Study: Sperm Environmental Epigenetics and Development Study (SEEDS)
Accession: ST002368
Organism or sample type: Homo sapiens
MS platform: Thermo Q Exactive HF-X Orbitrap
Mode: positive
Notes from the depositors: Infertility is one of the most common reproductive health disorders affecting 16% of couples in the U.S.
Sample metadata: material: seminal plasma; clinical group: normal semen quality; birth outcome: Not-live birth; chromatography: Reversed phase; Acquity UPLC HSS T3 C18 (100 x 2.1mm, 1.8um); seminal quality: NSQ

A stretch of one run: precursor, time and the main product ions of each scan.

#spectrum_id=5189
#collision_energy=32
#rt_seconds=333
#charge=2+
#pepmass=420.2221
#MZ;I(rel) [%]
823.701;11
595.346;14
548.277;17
452.226;21
434.221;16
414.571;31
414.236;41
366.191;10
365.197;13
302.787;12
281.644;13
251.151;33
243.135;21
242.151;18
240.139;15
223.153;22
197.129;35
196.146;16
186.124;21
147.078;10
132.103;26
129.102;100
129.067;36
129.046;10
110.071;62
102.056;16
101.071;39
86.096;70
84.081;38
84.044;87
81.915;9
72.081;59
71.096;10
58.573;9

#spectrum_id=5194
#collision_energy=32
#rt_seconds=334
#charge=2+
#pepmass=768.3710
#MZ;I(rel) [%]
1300.614;3
1299.609;7
1184.578;2
1171.521;2
1071.488;2
946.405;2
842.429;7
768.374;100
759.856;5
759.371;6
714.333;2
704.814;2
704.329;5
699.846;2
695.313;2
694.313;3
590.341;6
462.247;3
352.162;5
334.151;4
253.093;4
237.135;13
209.140;23
201.124;2
192.115;2
164.118;10
138.066;3
110.071;43

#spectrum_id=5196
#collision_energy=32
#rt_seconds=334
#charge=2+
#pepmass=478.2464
#MZ;I(rel) [%]
869.460;11
760.381;14
742.373;29
724.363;25
661.315;28
643.302;34
532.273;26
514.261;17
469.729;10
435.222;70
433.206;9
385.686;9
371.690;10
268.164;11
241.130;9
239.151;10
229.120;11
215.103;13
214.118;23
209.129;13
201.123;15
197.092;9
196.108;18
187.106;44
186.124;74
183.112;13
169.097;22
168.113;35
141.102;21
127.086;18
112.087;13
102.056;11
88.039;38
84.044;8
72.081;100
70.065;15

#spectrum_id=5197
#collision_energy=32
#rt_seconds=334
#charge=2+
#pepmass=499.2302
#MZ;I(rel) [%]
975.496;7
974.506;31
845.460;8
766.338;7
667.264;7
533.276;11
532.272;8
490.729;15
490.230;35
442.223;7
434.723;33
434.348;9
434.222;100
433.720;13
425.708;7
425.215;9
411.222;8
369.700;19
360.696;8
313.183;10
239.153;8
229.120;10
215.124;8
214.118;37
201.125;10
187.127;18
186.124;82
169.097;15
141.102;14
127.087;10
124.677;10
112.087;7
102.055;8
84.044;11
72.081;50
70.065;13

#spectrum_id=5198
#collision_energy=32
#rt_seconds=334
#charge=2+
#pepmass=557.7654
#MZ;I(rel) [%]
958.414;8
909.882;10
909.394;10
758.359;9
677.313;10
676.971;11
639.944;11
639.618;31
639.280;84
638.948;71
633.278;12
479.709;9
479.460;9
296.195;13
269.114;10
216.094;10
201.125;29
195.085;13
187.144;27
185.093;11
183.114;24
182.081;14
173.128;24
167.092;7
157.097;15
147.077;9
136.076;15
129.102;50
128.107;14
110.072;97
105.066;10
102.055;9
101.071;23
86.096;100
84.081;36
84.045;33

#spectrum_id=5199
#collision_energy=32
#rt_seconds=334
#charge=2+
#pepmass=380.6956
#MZ;I(rel) [%]
661.315;13
533.274;6
532.274;34
380.690;7
239.150;7
229.118;17
209.140;5
201.124;34
183.113;8
130.065;5
112.087;4
110.071;27
102.055;9
86.097;7
84.081;5
72.081;100
70.065;6
55.055;8

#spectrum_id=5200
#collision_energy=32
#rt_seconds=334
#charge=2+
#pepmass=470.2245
#MZ;I(rel) [%]
662.325;7
661.317;39
643.305;6
532.271;18
470.224;100
462.245;4
461.220;5
433.208;4
416.177;4
405.703;7
403.228;4
280.136;7
279.134;67
261.124;15
251.139;24
241.131;4
239.150;6
237.134;4
209.139;8
205.135;12
201.123;9
197.092;11
183.112;6
175.118;5
169.097;4
163.086;6
152.071;12
129.103;9
115.086;5
112.087;7
110.071;46
102.055;9
86.096;5
84.044;13
72.081;25
70.065;9

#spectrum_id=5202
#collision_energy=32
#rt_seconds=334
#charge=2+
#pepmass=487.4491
#MZ;I(rel) [%]
761.384;15
760.381;44
662.317;6
661.312;18
533.273;6
532.272;21
313.188;5
239.151;6
229.117;10
214.119;35
201.121;10
187.128;8
186.124;100
183.113;4
169.098;16
141.103;17
127.087;13
112.087;5
88.039;11
87.055;4
72.081;40
70.065;6

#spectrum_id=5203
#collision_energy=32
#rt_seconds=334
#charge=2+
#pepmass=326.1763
#MZ;I(rel) [%]
524.279;18
437.249;6
338.183;17
326.176;13
324.169;5
320.171;8
262.644;5
251.150;11
234.123;5
215.104;6
197.091;5
188.111;4
187.108;62
171.077;5
166.061;4
143.082;5
110.071;100
100.075;7
86.096;5
84.044;59
74.060;6
70.065;43
56.050;10

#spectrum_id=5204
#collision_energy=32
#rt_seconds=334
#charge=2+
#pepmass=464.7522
#MZ;I(rel) [%]
437.252;11
352.161;30
350.113;6
334.152;27
322.116;5
290.165;5
253.094;4
237.135;20
236.152;5
209.140;28
201.124;5
186.124;7
169.099;4
164.119;10
138.067;4
129.103;6
115.088;5
110.071;100
102.055;5
86.097;11
84.081;6
84.044;10
72.081;14
70.066;7

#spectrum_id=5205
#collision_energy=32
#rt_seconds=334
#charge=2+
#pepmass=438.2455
#MZ;I(rel) [%]
687.373;16
660.391;15
571.349;7
534.781;7
525.764;8
472.282;14
470.254;9
431.875;8
429.737;11
429.250;14
426.203;8
420.732;8
420.530;7
388.189;7
387.858;10
379.725;10
371.215;8
240.137;9
221.104;7
216.098;42
209.140;10
199.072;12
189.125;11
181.061;20
133.061;17
129.102;53
110.071;100
105.066;50
102.055;10
90.055;17
88.039;30
86.096;21
84.081;23
84.045;23
72.081;54
70.029;9

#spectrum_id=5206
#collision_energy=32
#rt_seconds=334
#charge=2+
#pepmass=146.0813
#MZ;I(rel) [%]
154.583;17
146.081;66
129.053;25
128.071;54
126.498;18
118.065;100
111.043;34
110.061;31
100.112;71
100.075;26
100.048;29
87.044;34
86.060;26
84.960;27
81.033;37
72.081;44
56.649;17

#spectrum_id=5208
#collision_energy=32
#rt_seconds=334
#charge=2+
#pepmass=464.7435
#MZ;I(rel) [%]
447.239;4
437.247;14
352.162;32
350.112;4
334.150;27
290.161;7
253.095;5
237.134;24
236.152;7
209.140;27
164.118;7
129.103;5
110.072;100
86.096;4
84.081;4
72.081;8
70.065;4

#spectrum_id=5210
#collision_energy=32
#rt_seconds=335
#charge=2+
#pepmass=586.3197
#MZ;I(rel) [%]
710.360;4
710.036;4
682.383;5
589.327;6
586.320;100
583.309;8
577.316;3
565.301;6
556.339;3
513.292;3
490.263;9
470.231;4
419.229;3
344.193;3
257.161;5
240.136;8
234.109;10
217.081;3
216.097;4
201.125;5
197.165;3
186.123;15
147.077;12
130.050;10
129.102;68
129.069;3
110.072;8
105.066;5
102.054;6
101.071;4
86.096;4
84.081;26
84.044;8

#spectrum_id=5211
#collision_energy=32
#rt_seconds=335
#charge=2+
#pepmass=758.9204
#MZ;I(rel) [%]
907.800;25
907.453;33
907.110;22
861.086;20
860.758;19
860.464;26
854.094;21
853.770;16
853.435;37
793.403;25
793.073;33
792.736;32
774.367;16
686.338;27
646.068;19
645.822;27
645.569;31
641.310;23
641.063;16
343.159;21
314.085;85
292.102;35
274.091;31
243.134;21
229.118;32
204.087;35
201.123;100
197.128;19
186.077;50
168.065;16
144.066;42
138.055;54
132.102;26
129.102;29
126.055;61
110.072;86

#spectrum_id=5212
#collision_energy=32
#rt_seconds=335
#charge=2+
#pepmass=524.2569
#MZ;I(rel) [%]
626.629;5
626.296;8
585.266;6
584.927;7
512.567;5
502.763;43
502.263;100
493.257;5
487.759;9
487.259;15
473.194;11
446.221;6
445.722;19
430.708;6
227.139;10
209.132;15
201.124;5
199.144;9
187.146;17
185.165;7
183.077;5
175.120;5
173.128;5
173.093;5
147.077;8
130.050;7
129.102;27
129.066;6
112.087;5
110.071;49
102.055;5
101.071;11
98.097;6
86.096;27
84.081;18
84.044;21

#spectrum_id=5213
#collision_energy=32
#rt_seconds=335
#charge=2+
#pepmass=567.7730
#MZ;I(rel) [%]
761.374;8
760.388;27
590.331;9
564.027;13
563.780;41
563.530;29
559.528;10
559.276;9
556.957;8
546.280;11
545.789;26
545.316;54
544.813;41
541.262;9
532.267;9
523.927;11
523.307;34
522.803;29
522.299;8
229.119;12
213.088;12
201.124;10
186.125;24
185.164;9
185.093;16
147.077;25
140.070;18
130.106;19
130.050;24
129.102;100
110.072;61
102.055;26
101.071;19
86.097;32
84.081;53
84.044;56

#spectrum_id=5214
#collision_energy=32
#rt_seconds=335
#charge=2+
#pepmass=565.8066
#MZ;I(rel) [%]
702.415;9
597.375;5
589.330;15
544.313;38
543.811;77
522.299;30
521.799;61
498.292;7
490.262;15
454.265;10
436.254;5
428.767;4
419.224;9
415.758;6
385.208;6
341.181;5
257.164;7
257.113;9
240.136;4
234.108;17
229.119;12
217.082;6
213.085;7
186.124;26
185.165;4
185.093;14
155.118;11
147.077;17
130.105;4
130.050;12
129.102;100
128.071;4
110.097;11
102.056;4
84.081;32
84.044;9

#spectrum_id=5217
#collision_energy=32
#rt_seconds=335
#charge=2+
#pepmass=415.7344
#MZ;I(rel) [%]
572.378;19
460.300;5
459.292;35
453.232;10
425.239;10
361.228;9
360.224;73
354.166;26
326.171;8
286.694;10
261.156;60
259.093;13
244.130;19
243.143;7
241.082;22
231.098;20
226.119;20
214.121;7
213.160;13
213.088;15
209.094;12
199.144;6
195.077;19
185.165;22
171.150;9
167.081;14
147.113;30
130.086;15
129.102;56
129.069;8
110.072;10
102.055;28
86.096;100
84.081;19
84.044;44
72.081;64

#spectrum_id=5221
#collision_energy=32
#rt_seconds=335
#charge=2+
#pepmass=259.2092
#MZ;I(rel) [%]
460.351;9
390.280;5
389.278;24
259.213;56
251.197;29
250.696;100
219.161;4
213.161;12
200.100;23
199.098;7
144.626;8
138.122;4
112.112;39
98.096;10
86.032;26
85.029;57
84.081;21
60.081;5
58.065;25

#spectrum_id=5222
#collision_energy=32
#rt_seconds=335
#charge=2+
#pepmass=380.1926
#MZ;I(rel) [%]
380.193;89
362.183;5
267.109;9
249.098;100
221.103;83
204.077;8
176.082;26
166.061;8
110.071;38
72.081;4

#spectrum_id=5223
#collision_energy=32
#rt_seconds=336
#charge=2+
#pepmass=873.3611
#MZ;I(rel) [%]
1223.530;2
1222.494;3
1117.445;1
1086.428;3
1085.462;7
1028.423;2
998.449;2
981.418;2
980.388;1
873.368;100
868.085;2
867.745;2
867.428;2
865.361;3
864.844;3
864.340;2
824.362;2
821.335;3
820.831;3
753.814;2
753.323;5
714.287;2
680.296;2
661.267;3
633.280;3
611.759;3
586.202;2
400.145;3
338.136;3
313.111;2
302.767;2
284.144;2
256.144;4
195.084;2
185.165;2
159.092;1

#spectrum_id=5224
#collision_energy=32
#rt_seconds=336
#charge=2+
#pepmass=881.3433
#MZ;I(rel) [%]
1068.038;4
881.346;100
875.755;12
875.425;8
875.082;5
872.323;7
869.740;6
863.768;9
863.421;7
853.765;5
845.767;3
836.096;4
835.762;4
829.314;4
828.812;4
827.756;4
761.285;5
507.183;4
354.169;3
302.797;4
256.148;3
185.163;4
170.968;3
152.696;3
138.054;6
129.102;4

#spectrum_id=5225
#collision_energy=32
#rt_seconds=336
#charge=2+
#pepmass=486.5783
#MZ;I(rel) [%]
760.388;51
302.803;39
186.124;100
72.081;46
67.566;19

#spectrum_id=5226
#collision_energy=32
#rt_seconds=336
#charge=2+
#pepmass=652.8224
#MZ;I(rel) [%]
840.376;9
840.037;12
839.701;9
801.696;9
801.358;7
764.334;9
763.997;14
763.663;10
751.999;6
751.707;6
713.653;5
713.328;5
675.958;7
675.644;5
630.284;8
630.031;5
625.327;5
573.256;5
573.027;6
402.176;17
301.127;6
253.092;6
237.126;31
209.140;19
204.098;10
201.124;7
187.072;12
170.045;9
164.118;7
136.076;33
129.102;11
124.040;8
111.075;6
110.071;100
101.071;8
90.055;6

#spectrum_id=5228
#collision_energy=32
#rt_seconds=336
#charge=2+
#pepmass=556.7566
#MZ;I(rel) [%]
785.377;7
750.366;5
749.872;19
668.341;6
658.345;5
584.934;6
551.288;6
539.239;6
538.914;11
538.584;17
527.756;5
524.256;7
523.932;13
521.233;5
500.588;8
500.250;12
226.120;8
209.142;12
201.124;14
186.125;5
183.114;6
171.114;6
159.092;5
156.077;14
147.077;19
143.119;13
136.076;8
130.051;14
129.102;32
110.071;100
102.055;9
101.072;9
86.096;34
84.081;27
84.044;22
83.061;5

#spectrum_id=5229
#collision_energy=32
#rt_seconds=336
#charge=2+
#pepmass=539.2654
#MZ;I(rel) [%]
556.679;19
504.237;18
350.743;18
278.842;16
234.832;18
200.374;23
186.123;23
185.165;17
147.217;16
129.102;48
112.111;16
110.071;100
101.071;18
86.096;60
84.081;58
84.045;46
80.868;19
76.221;17

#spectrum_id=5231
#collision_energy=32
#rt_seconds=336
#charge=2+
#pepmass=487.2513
#MZ;I(rel) [%]
761.388;12
760.393;56
661.308;23
547.492;10
532.272;26
397.187;10
361.152;9
261.396;8
229.117;13
216.115;10
214.119;31
186.124;100
169.099;18
141.103;18
127.088;16
72.081;39

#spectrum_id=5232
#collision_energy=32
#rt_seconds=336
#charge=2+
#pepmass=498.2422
#MZ;I(rel) [%]
786.398;10
785.894;8
750.371;7
564.280;8
564.031;13
557.615;10
557.291;8
524.926;7
524.596;17
524.265;18
500.918;8
500.588;8
498.240;23
241.082;7
231.097;10
215.138;7
213.160;12
213.086;7
212.103;8
203.101;8
186.169;8
185.165;38
185.092;7
147.077;18
140.070;11
130.050;23
129.102;30
110.071;37
102.055;30
101.071;22
87.100;9
86.096;90
84.081;23
84.044;50
73.084;9
72.081;100

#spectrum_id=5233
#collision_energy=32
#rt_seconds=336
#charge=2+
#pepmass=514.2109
#MZ;I(rel) [%]
701.349;8
651.814;5
651.319;5
507.583;10
470.886;12
462.209;8
440.683;5
422.721;5
401.174;17
385.222;58
367.207;7
350.183;6
287.135;26
237.135;7
211.110;15
210.143;7
209.139;14
201.124;7
186.124;6
183.113;46
175.120;11
164.118;7
158.093;17
140.081;5
129.103;8
116.071;8
115.087;18
112.087;22
111.075;17
110.071;100
102.055;10
86.097;23
84.081;8
84.045;15
83.060;5
72.081;27

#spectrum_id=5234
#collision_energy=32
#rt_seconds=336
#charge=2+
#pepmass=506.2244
#MZ;I(rel) [%]
682.362;10
644.779;23
644.293;27
593.909;10
501.729;12
497.220;14
462.300;18
441.706;23
368.670;12
368.176;29
347.662;11
347.161;39
346.218;10
338.652;16
302.774;9
301.117;10
201.123;49
197.129;10
185.165;17
156.077;9
147.077;21
136.076;26
130.050;33
129.102;58
129.065;9
112.089;8
110.072;100
105.066;14
102.055;22
101.072;19
86.096;81
84.081;40
84.044;52
83.060;12
72.081;71
70.066;37

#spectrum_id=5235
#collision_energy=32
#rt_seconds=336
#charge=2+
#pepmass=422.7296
#MZ;I(rel) [%]
740.389;5
632.342;11
631.341;52
532.273;19
502.298;5
405.705;5
403.230;23
287.135;10
274.188;7
239.150;5
229.119;9
214.118;27
201.123;9
187.129;5
186.124;100
183.113;4
169.097;19
141.102;18
127.087;14
88.039;14
87.055;5
72.081;49
70.065;5

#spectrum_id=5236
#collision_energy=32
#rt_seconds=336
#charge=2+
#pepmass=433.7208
#MZ;I(rel) [%]
845.458;1
844.452;4
715.410;3
636.297;1
464.218;2
436.216;1
433.721;100
425.702;1
425.207;3
408.185;1
403.230;3
369.700;5
369.199;20
360.694;1
360.190;1
313.189;2
287.136;2
274.187;2
239.152;1
229.118;2
214.119;6
201.123;2
186.124;11
175.120;2
169.098;2
141.102;2
127.086;1
112.087;1
108.420;1
87.055;1
72.081;6
70.065;2

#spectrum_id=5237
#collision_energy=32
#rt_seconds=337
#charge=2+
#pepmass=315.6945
#MZ;I(rel) [%]
532.274;27
499.283;8
403.231;44
389.244;9
371.230;15
353.182;7
307.189;21
306.689;59
301.060;10
298.174;10
287.136;9
283.691;6
274.186;9
260.196;18
258.144;6
240.135;33
239.152;6
229.118;9
225.124;7
224.139;12
222.125;7
201.123;28
197.128;58
196.145;38
183.113;7
132.102;17
129.102;84
129.068;22
102.055;26
86.096;83
84.081;36
84.045;29
83.061;8
72.081;100
70.065;8
55.055;9

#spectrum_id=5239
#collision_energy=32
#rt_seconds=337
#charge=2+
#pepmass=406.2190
#MZ;I(rel) [%]
583.321;16
533.279;13
532.275;71
403.230;42
396.703;14
341.681;13
341.184;35
304.166;9
302.803;9
287.137;14
280.141;15
279.133;100
274.189;13
261.122;28
251.139;44
233.130;8
229.117;8
209.140;10
205.133;22
201.124;68
197.093;22
183.114;16
175.119;13
154.125;9
152.071;30
115.087;8
112.087;12
110.071;80
110.024;8
102.055;15
88.040;8
86.096;40
84.081;12
84.044;15
72.081;59
70.065;17

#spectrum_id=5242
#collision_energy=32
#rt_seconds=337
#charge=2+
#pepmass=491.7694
#MZ;I(rel) [%]
754.422;8
640.375;6
635.364;4
569.336;4
491.769;76
483.258;7
482.765;6
456.255;10
450.279;5
436.228;4
434.256;4
432.739;5
432.241;13
414.200;6
377.712;11
343.160;8
319.196;12
266.162;18
251.150;7
248.151;5
229.118;19
202.127;6
201.123;100
191.102;4
186.087;7
183.113;9
158.093;7
156.102;8
141.102;9
129.102;21
120.065;8
110.071;61
88.039;11
87.055;11
86.096;33
84.081;8

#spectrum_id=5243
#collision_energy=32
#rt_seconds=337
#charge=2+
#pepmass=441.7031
#MZ;I(rel) [%]
441.703;100
433.192;11
432.698;7
381.147;3
377.683;18
377.182;65
369.154;5
368.674;19
368.176;40
359.665;5
351.136;5
347.664;25
347.166;70
339.149;7
338.653;18
338.160;6
330.139;3
329.647;3
298.638;3
226.594;9
214.118;7
186.124;12
185.104;3
115.087;4
112.087;4
72.081;11
70.065;6

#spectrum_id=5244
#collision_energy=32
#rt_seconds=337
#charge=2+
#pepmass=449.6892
#MZ;I(rel) [%]
449.689;100
441.181;14
440.683;16
420.175;7
406.160;10
405.658;24
403.230;7
398.188;19
397.683;47
397.117;8
385.669;9
385.167;32
384.665;8
379.106;11
377.150;11
376.659;11
376.164;22
367.651;8
367.093;8
355.154;9
343.133;9
341.136;8
333.153;6
332.130;8
278.613;6
239.150;6
214.119;8
186.124;29
185.103;10
169.097;8
141.102;8
127.087;7
112.087;10
87.055;8
72.081;47
70.065;11

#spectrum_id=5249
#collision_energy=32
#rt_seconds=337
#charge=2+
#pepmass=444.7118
#MZ;I(rel) [%]
866.443;2
737.389;2
720.373;2
719.383;7
678.361;3
677.360;10
660.336;2
551.796;2
464.211;3
444.711;100
436.207;11
435.694;10
435.207;5
434.710;13
427.188;3
426.680;6
426.191;3
425.698;3
421.689;2
417.669;2
380.692;10
380.190;32
379.678;2
371.680;4
371.183;13
349.666;2
236.137;2
186.124;5
185.102;2
152.031;2
110.072;5
88.039;2
87.056;9
84.044;2
72.081;7
70.065;2

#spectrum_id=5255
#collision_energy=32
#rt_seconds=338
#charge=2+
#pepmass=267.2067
#MZ;I(rel) [%]
433.870;30
342.416;30
258.695;30
223.116;27
205.122;36
197.853;28
156.144;100
147.631;67
129.139;30
120.081;70
112.112;79
84.081;51
70.066;30
67.047;23
64.440;24
61.053;23
58.066;31
50.264;25
